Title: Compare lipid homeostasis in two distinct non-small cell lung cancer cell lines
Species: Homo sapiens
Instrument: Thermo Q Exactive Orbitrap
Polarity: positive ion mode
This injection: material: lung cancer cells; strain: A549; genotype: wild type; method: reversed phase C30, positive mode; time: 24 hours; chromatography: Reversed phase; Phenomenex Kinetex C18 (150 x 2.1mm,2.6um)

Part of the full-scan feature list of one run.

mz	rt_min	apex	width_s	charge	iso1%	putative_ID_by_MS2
1557.216	18.33	1.8e6	10	-	-
782.567	18.33	1.8e6	15	1	61
797.574	18.33	1.5e6	7	-	-
1553.199	18.35	2.5e6	11	-	-
1549.185	18.37	4.5e6	8	1	83
1546.170	18.37	2.7e6	8	1	90
1558.220	18.37	1.9e6	10	1	111
786.600	18.39	1.2e8	10	1	48	PC 36:2, C44H84NO8P [M+H]+
789.610	18.39	1.1e8	11	1	47
795.632	18.39	6.2e6	14	-	-
801.650	18.39	6.1e6	18	-	-
798.641	18.39	5.6e6	20	-	-
796.635	18.39	5.6e6	17	-	-
550.628	18.39	4.5e6	7	1	47
1552.197	18.39	2.9e6	8	-	-
1554.204	18.39	2.1e6	10	1	87
799.644	18.43	7.5e6	19	1	62
797.638	18.43	7.3e6	17	-	-
802.654	18.43	2.8e6	20	-	-
810.600	18.44	3.4e7	9	1	54	PC 38:4, C46H84NO8P [M+H]+
718.538	18.44	1.9e7	8	1	41
813.611	18.44	1.6e7	10	1	47
721.548	18.44	8.8e6	7	1	49
750.543	18.44	6.0e6	7	1	55
823.644	18.44	3.6e6	9	1	67
803.657	18.44	3.2e6	21	1	47
753.554	18.44	2.9e6	8	1	54
729.578	18.44	2.7e6	8	-	-
731.581	18.44	2.6e6	8	1	74
730.579	18.44	2.6e6	9	-	-
822.641	18.44	2.5e6	11	-	-
820.635	18.44	2.2e6	9	-	-
733.589	18.44	2.0e6	9	-	-
728.575	18.44	1.9e6	8	-	-
727.572	18.44	1.9e6	8	-	-
724.558	18.44	1.7e6	7	-	-
827.659	18.44	1.6e6	11	1	54
725.561	18.44	1.6e6	7	-	-
726.567	18.44	1.4e6	8	-	-
821.638	18.46	2.7e6	10	-	-
